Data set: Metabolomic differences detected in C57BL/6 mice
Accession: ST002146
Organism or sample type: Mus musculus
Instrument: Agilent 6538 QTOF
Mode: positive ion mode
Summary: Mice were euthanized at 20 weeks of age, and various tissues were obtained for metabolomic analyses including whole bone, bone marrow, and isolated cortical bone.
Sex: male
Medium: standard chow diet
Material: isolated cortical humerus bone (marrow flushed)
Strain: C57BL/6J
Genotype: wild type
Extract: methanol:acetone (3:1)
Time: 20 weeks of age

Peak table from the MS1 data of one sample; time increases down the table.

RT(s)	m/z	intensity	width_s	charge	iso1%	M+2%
300	234.103	3.5e3	12	-	-	-
300	627.979	3.5e3	12	-	-	-
300	714.980	3.3e3	14	-	-	-
300	414.988	3.1e3	10	-	-	-
300	174.993	3.0e3	20	-	-	-
300	145.166	3.0e3	12	-	-	-
300	765.068	3.0e3	10	-	-	-
300	171.182	3.0e3	18	-	-	-
300	677.026	2.5e3	14	-	-	-
300	752.995	2.1e3	12	-	-	-
300	693.001	2.0e3	10	-	-	-
300	232.090	2.0e3	11	-	-	-
300	561.980	1.9e3	10	-	-	-
300	378.972	1.9e3	14	-	-	-
300	236.161	1.8e3	14	-	-	-
300	928.033	1.8e3	10	-	-	-
300	643.367	1.7e3	10	-	-	-
300	771.497	1.6e3	11	-	-	-
300	387.989	1.5e3	8	-	-	-
300	890.023	1.5e3	10	-	-	-
300	921.971	1.3e3	8	-	-	-
301	207.992	8.5e3	14	-	-	-
301	612.003	7.8e3	10	1	24	-
301	339.015	7.6e3	15	-	-	-
301	173.199	7.5e3	10	-	-	-
301	574.049	7.3e3	11	-	-	-
301	220.090	6.0e3	8	-	-	-
301	245.950	5.5e3	19	-	-	-
301	743.027	5.2e3	11	-	-	-
301	759.000	4.9e3	11	-	-	-
301	142.082	4.5e3	31	-	-	-
301	721.047	4.4e3	12	1	31	-
301	201.226	3.5e3	12	-	-	-
301	737.019	3.2e3	16	-	-	-
301	818.989	3.1e3	7	-	-	-
301	781.042	3.0e3	8	-	-	-
301	223.966	2.8e3	11	-	-	-
301	435.120	2.5e3	12	-	-	-
301	414.981	2.5e3	10	-	-	-
301	305.148	2.5e3	8	-	-	-
301	597.030	2.5e3	12	-	-	-
301	203.929	1.9e3	16	-	-	-
301	174.010	1.8e3	5	-	-	-
301	196.138	1.8e3	11	-	-	-
301	501.255	1.7e3	8	-	-	-
301	912.062	1.6e3	8	-	-	-
301	401.009	1.3e3	8	-	-	-
301	860.984	1.3e3	10	-	-	-
301	979.516	1.2e3	8	-	-	-
301	285.024	1.2e3	14	-	-	-
301	994.033	1.2e3	8	-	-	-
302	118.120	6.5e3	19	-	-	-
302	392.943	4.5e3	15	-	-	-
302	803.024	4.1e3	10	1	47	-
302	483.354	3.1e3	7	-	-	-
302	287.932	3.1e3	29	-	-	-
302	107.070	2.5e3	25	-	-	-
302	598.212	2.5e3	12	-	-	-
302	774.979	2.2e3	12	-	-	-
302	523.048	1.9e3	25	-	-	-
302	295.147	1.9e3	8	-	-	-
302	326.022	1.6e3	23	-	-	-
302	461.263	1.6e3	5	-	-	-
302	286.141	1.5e3	8	-	-	-
302	883.524	1.4e3	34	-	-	-
302	904.491	1.3e3	22	-	-	-
304	130.155	3.3e3	54	-	-	-
304	269.049	2.0e3	14	-	-	-
305	355.043	7.1e3	11	-	-	-
305	367.143	3.5e3	12	-	-	-
305	288.197	3.3e3	15	-	-	-
305	222.143	3.2e3	14	-	-	-
305	685.313	1.9e3	27	-	-	-
305	726.923	1.3e3	7	-	-	-
307	849.434	6.9e3	8	1	40	-
307	195.972	3.0e3	8	-	-	-
307	265.105	2.2e3	15	-	-	-
307	211.993	2.1e3	40	-	-	-
307	417.237	1.8e3	8	-	-	-
307	902.483	1.4e3	31	-	-	-
307	213.139	1.4e3	23	-	-	-
308	425.748	5.0e3	8	-	-	-
308	261.128	5.0e3	48	-	-	-
308	742.430	3.2e3	10	-	-	-
308	265.110	2.9e3	12	-	-	-
308	305.154	2.4e3	11	-	-	-
308	448.218	2.0e3	8	-	-	-
308	252.047	2.0e3	33	-	-	-
308	271.026	1.9e3	20	-	-	-
308	570.214	1.8e3	8	-	-	-
308	829.503	1.7e3	10	-	-	-
308	406.979	1.7e3	12	-	-	-
308	750.926	1.6e3	7	-	-	-
308	227.063	1.5e3	8	-	-	-
308	227.966	1.4e3	19	-	-	-
308	873.459	1.4e3	7	-	-	-
308	384.994	1.3e3	8	-	-	-
309	882.512	2.9e3	26	-	-	-
309	198.125	2.6e3	10	-	-	-
309	356.998	2.2e3	10	-	-	-
309	868.541	2.1e3	18	1	54	-
309	585.277	1.9e3	8	-	-	-
309	771.507	1.8e3	19	-	-	-
309	220.059	1.8e3	16	-	-	-
309	479.028	1.5e3	11	-	-	-
309	184.089	1.4e3	14	-	-	-
309	574.332	1.2e3	10	-	-	-
309	886.545	1.1e3	19	-	-	-
311	488.229	5.6e3	15	1	27	-
311	341.023	3.7e3	15	-	-	-
311	857.503	2.9e3	15	-	-	-
311	246.103	1.7e3	12	-	-	-
311	854.486	1.6e3	19	1	73	-
311	531.280	1.5e3	5	-	-	-
311	109.081	1.3e3	10	-	-	-
311	474.146	1.3e3	11	-	-	-
312	165.985	6.5e3	11	-	-	-
312	112.895	6.1e3	16	-	-	-
312	880.496	4.1e3	26	1	56	-
312	274.185	3.1e3	12	-	-	-
312	830.485	3.0e3	16	1	66	-
312	510.210	2.3e3	15	-	-	-
312	556.199	2.0e3	18	-	-	-
312	861.533	1.7e3	34	-	-	-
312	878.484	1.6e3	15	-	-	-
312	884.529	1.4e3	34	-	-	-
312	864.560	1.3e3	15	-	-	-
313	403.136	1.8e3	16	-	-	-
313	369.018	1.8e3	23	-	-	-
313	586.287	1.7e3	12	-	-	-
313	876.493	1.4e3	26	-	-	-
313	903.485	1.4e3	19	-	-	-
315	166.128	7.6e3	29	-	-	-
315	808.503	7.4e3	20	1	58	82
315	215.961	4.3e3	23	-	-	-
315	856.503	4.1e3	26	-	-	-
315	554.282	3.2e3	14	-	-	-
315	874.487	2.7e3	19	-	-	-
315	391.002	2.5e3	20	-	-	-
315	346.983	2.1e3	22	-	-	-
315	806.487	2.0e3	19	-	-	-
315	552.261	1.8e3	8	-	-	-
315	564.299	1.5e3	5	-	-	-
316	834.519	9.1e3	16	1	56	-
316	530.279	6.1e3	12	-	-	-
316	580.256	4.6e3	10	1	43	-
316	393.302	4.1e3	11	-	-	-
316	409.276	3.8e3	12	-	-	-
316	784.496	3.7e3	23	-	-	-
316	114.891	3.7e3	20	-	-	-
316	114.088	3.1e3	27	-	-	-
316	351.044	2.9e3	16	-	-	-
316	371.320	2.8e3	12	-	-	-
316	721.551	2.0e3	10	-	-	-
316	523.270	1.8e3	15	-	-	-
316	307.034	1.7e3	14	-	-	-
316	345.010	1.4e3	10	-	-	-
316	872.472	1.4e3	11	-	-	-
317	832.501	3.4e3	31	-	-	-
317	468.318	2.4e3	10	-	-	-
317	198.125	2.3e3	46	-	-	-
317	268.257	2.2e3	14	-	-	-
317	589.305	2.0e3	8	-	-	-
317	862.546	1.9e3	26	1	60	-
317	193.977	1.9e3	12	-	-	-
317	567.319	1.3e3	8	-	-	-
317	490.298	1.3e3	7	-	-	-
319	176.007	8.4e3	8	-	-	-
319	178.006	7.0e3	16	-	-	-
319	840.558	3.8e3	26	1	45	-
319	506.282	3.4e3	11	-	-	-
319	454.164	2.7e3	33	-	-	-
319	764.943	2.1e3	7	-	-	-
319	628.293	2.0e3	11	-	-	-
319	606.312	2.0e3	11	-	-	-
319	337.027	1.8e3	10	-	-	-
319	850.484	1.6e3	11	-	-	-
319	110.067	1.3e3	18	-	-	-
320	381.243	7.1e3	15	1	27	-
320	365.273	6.7e3	10	1	22	-
320	333.995	4.0e3	8	-	-	-
320	309.030	3.1e3	10	-	-	-
320	786.514	2.7e3	20	-	-	-
320	760.505	2.1e3	14	1	65	-
320	476.193	1.9e3	18	-	-	-
320	762.521	1.9e3	22	-	-	-
320	900.562	1.8e3	7	-	-	-
320	135.102	1.6e3	35	-	-	-
320	896.472	1.6e3	19	-	-	-
320	335.993	1.4e3	7	-	-	-
320	257.013	1.3e3	7	-	-	-
320	644.268	1.2e3	8	-	-	-
322	458.228	9.2e3	11	2	44	-
322	343.287	5.6e3	11	-	-	-
322	893.463	4.4e3	10	1	49	-
322	447.761	3.6e3	7	2	52	-
322	566.218	3.5e3	12	-	-	-
322	811.522	3.4e3	25	-	-	-
322	299.121	3.4e3	18	-	-	-
322	288.221	2.9e3	8	-	-	-
322	207.962	2.9e3	7	-	-	-
322	461.778	2.6e3	5	-	-	-
322	321.105	2.4e3	12	-	-	-
322	439.243	2.1e3	8	-	-	-
322	785.509	1.9e3	20	-	-	-
322	1002.616	1.2e3	7	-	-	-
322	186.105	1.2e3	25	-	-	-
322	606.320	1.1e3	12	-	-	-
323	790.547	6.1e3	20	-	-	-
323	182.056	4.8e3	10	-	-	-
323	196.070	4.2e3	18	-	-	-
323	872.531	2.3e3	8	-	-	-
323	386.039	1.8e3	5	-	-	-
323	209.958	1.6e3	11	-	-	-
323	401.197	1.3e3	10	-	-	-
323	320.021	1.2e3	10	-	-	-
324	194.112	8.7e3	12	1	15	-
324	397.250	2.8e3	22	-	-	-
324	566.334	2.5e3	7	-	-	-
324	198.121	2.1e3	12	-	-	-
324	222.984	1.9e3	18	-	-	-
324	318.021	1.7e3	20	-	-	-
324	153.116	1.5e3	25	-	-	-
324	182.958	1.5e3	44	-	-	-
324	249.047	1.2e3	11	-	-	-
326	298.040	5.2e3	20	-	-	-
326	142.082	2.0e3	23	-	-	-
326	257.945	1.6e3	23	-	-	-
327	475.321	2.7e3	11	-	-	-
327	338.030	2.0e3	18	-	-	-
327	816.553	1.7e3	25	-	-	-
327	842.512	1.1e3	18	-	-	-
328	382.052	2.6e3	18	-	-	-
328	791.554	2.5e3	14	-	-	-
328	449.138	1.4e3	22	-	-	-
328	268.262	1.3e3	11	-	-	-
330	182.052	3.8e3	15	-	-	-
330	545.279	1.6e3	7	-	-	-
330	164.139	1.6e3	48	-	-	-
330	379.995	1.5e3	20	-	-	-
330	752.547	1.3e3	23	-	-	-
331	177.019	8.9e3	33	-	-	-
331	151.126	2.0e3	8	-	-	-
331	384.012	1.7e3	23	-	-	-
332	488.306	5.0e3	7	-	-	-
332	486.287	3.6e3	12	-	-	-
332	192.995	2.3e3	25	-	-	-
332	262.946	2.1e3	19	-	-	-
332	490.321	1.9e3	10	-	-	-
332	153.120	1.9e3	22	-	-	-
332	238.965	1.8e3	27	-	-	-
332	433.019	1.5e3	7	-	-	-
332	111.088	1.5e3	29	-	-	-
332	265.105	1.4e3	18	-	-	-
332	395.097	1.3e3	8	-	-	-
332	764.520	1.3e3	12	-	-	-
332	398.027	1.1e3	10	-	-	-
334	180.095	9.0e3	11	-	-	-
334	359.084	6.8e3	14	-	-	-
334	462.294	5.1e3	12	1	31	-
334	371.038	4.1e3	16	-	-	-
334	597.226	3.7e3	30	1	51	-
334	368.036	3.4e3	23	-	-	-
334	260.948	2.8e3	29	-	-	-
334	513.121	2.2e3	11	-	-	-
334	452.306	2.1e3	8	-	-	-
334	449.146	1.8e3	10	-	-	-
334	375.062	1.8e3	14	-	-	-
334	506.079	1.3e3	12	-	-	-
334	338.337	1.2e3	18	-	-	-
334	387.016	1.2e3	10	-	-	-
335	169.055	6.6e3	16	-	-	-
335	148.110	6.6e3	64	-	-	-
335	527.136	4.2e3	10	-	-	-
335	323.189	3.7e3	11	-	-	-
335	838.542	3.3e3	19	-	-	-
335	275.193	3.2e3	8	-	-	-
335	937.487	2.9e3	11	1	61	-
335	345.068	2.7e3	18	-	-	-
335	417.045	2.2e3	14	-	-	-
335	351.057	1.8e3	14	-	-	-
335	369.038	1.7e3	14	-	-	-
335	379.988	1.6e3	12	-	-	-
335	536.085	1.5e3	14	-	-	-
335	240.963	1.4e3	23	-	-	-
335	301.206	1.3e3	7	-	-	-
335	543.105	1.3e3	5	-	-	-
335	320.905	1.3e3	30	-	-	-
337	159.003	5.6e3	16	-	-	-
337	361.269	5.4e3	11	-	-	-
337	564.242	4.9e3	14	1	42	18
337	349.059	4.6e3	11	-	-	-
337	469.772	3.1e3	10	2	48	-
337	508.272	3.1e3	10	1	36	-
337	373.037	2.7e3	12	-	-	-
337	217.097	2.7e3	16	-	-	-
337	128.069	2.3e3	14	-	-	-
337	483.790	1.9e3	8	-	-	-
337	160.996	1.8e3	10	-	-	-
337	584.200	1.7e3	18	-	-	-
337	552.294	1.7e3	14	-	-	-
337	428.997	1.3e3	11	-	-	-
337	171.182	1.2e3	19	-	-	-
338	530.319	6.3e3	12	1	33	-
338	126.089	5.7e3	14	-	-	-
338	529.302	5.3e3	12	-	-	-
338	546.246	3.3e3	11	-	-	-
338	101.068	3.2e3	16	-	-	-
338	309.171	3.2e3	10	-	-	-
338	586.220	2.8e3	12	-	-	-
338	738.295	2.2e3	11	-	-	-
338	335.044	1.6e3	20	-	-	-
338	271.158	1.3e3	10	-	-	-
338	337.040	1.1e3	11	-	-	-
339	339.284	3.8e3	11	1	31	-
339	341.299	3.7e3	14	-	-	-
339	308.114	3.4e3	19	-	-	-
339	582.210	3.0e3	12	-	-	-
339	337.270	2.9e3	12	-	-	-
339	540.240	2.3e3	11	-	-	-
339	1027.563	2.0e3	11	-	-	-
339	1051.564	1.9e3	8	1	89	-
339	161.000	1.8e3	16	-	-	-
339	687.327	1.4e3	10	-	-	-
339	728.274	1.2e3	7	-	-	-
341	147.087	6.4e3	151	-	-	-
341	583.209	2.3e3	25	-	-	-
341	1007.596	2.0e3	7	1	47	-
341	625.506	1.7e3	18	-	-	-
341	641.190	1.2e3	22	-	-	-
341	1005.580	1.2e3	10	-	-	-
342	112.050	4.4e3	35	-	-	-
342	1033.619	3.0e3	19	1	67	-
342	538.237	2.2e3	10	-	-	-
342	651.526	2.0e3	31	-	-	-
342	305.148	1.9e3	12	-	-	-
342	520.275	1.9e3	12	-	-	-
342	955.511	1.4e3	16	-	-	-
342	643.359	1.2e3	7	-	-	-
343	500.267	8.5e3	12	1	30	-
343	313.269	3.8e3	12	-	-	-
343	299.121	3.5e3	11	-	-	-
343	271.978	2.7e3	12	-	-	-
343	567.286	2.4e3	7	-	-	-
343	176.025	1.5e3	10	-	-	-
343	935.552	1.4e3	18	-	-	-
343	436.275	1.4e3	11	-	-	-
343	265.110	1.2e3	16	-	-	-
345	240.095	8.2e3	10	1	19	-
345	273.115	5.0e3	12	-	-	-
345	213.154	4.7e3	15	-	-	-
345	933.533	3.2e3	20	1	53	-
345	492.241	1.7e3	5	-	-	-
345	135.102	1.7e3	29	-	-	-
345	181.939	1.5e3	25	-	-	-
345	653.534	1.3e3	7	-	-	-
345	599.497	1.3e3	20	-	-	-
345	211.988	1.3e3	12	-	-	-
345	604.292	1.1e3	8	-	-	-
346	452.269	3.1e3	12	-	-	-
346	943.470	3.0e3	19	1	49	-
346	582.311	2.7e3	11	-	-	-
346	498.254	2.5e3	11	-	-	-
346	907.518	2.4e3	27	1	57	-
346	925.507	2.3e3	18	1	74	-
346	218.041	2.1e3	33	-	-	-
346	474.252	1.3e3	11	-	-	-
347	887.553	4.4e3	19	1	65	-
347	931.515	3.7e3	26	1	66	-
347	498.247	2.3e3	15	-	-	-
347	109.081	1.7e3	38	-	-	-
347	493.105	1.6e3	10	-	-	-
347	186.100	1.6e3	22	-	-	-
347	318.908	1.4e3	25	-	-	-
347	268.262	1.2e3	10	-	-	-
347	768.535	1.2e3	18	-	-	-
349	166.128	5.8e3	61	-	-	-
349	495.262	4.9e3	10	2	35	-
349	449.146	3.7e3	8	-	-	-
349	266.051	3.5e3	41	-	-	-
349	227.000	2.9e3	14	-	-	-
349	603.523	2.5e3	22	1	45	-
349	151.126	2.1e3	7	-	-	-
349	1020.601	1.5e3	12	1	62	-
349	510.203	1.3e3	10	-	-	-
349	556.208	1.2e3	15	-	-	-
350	491.786	7.3e3	7	2	39	-
350	502.751	5.0e3	7	-	-	-
350	965.539	3.6e3	8	1	62	-
350	885.535	3.0e3	33	-	-	-
350	629.540	2.6e3	19	1	41	-
350	511.098	2.3e3	26	-	-	-
350	186.105	2.0e3	19	-	-	-
350	584.192	1.9e3	12	-	-	-
350	227.997	1.8e3	29	-	-	-
350	579.260	1.7e3	14	-	-	-
350	506.306	1.6e3	7	-	-	-
350	153.116	1.5e3	14	-	-	-
350	941.477	1.2e3	15	-	-	-
352	495.123	9.1e3	18	-	-	-
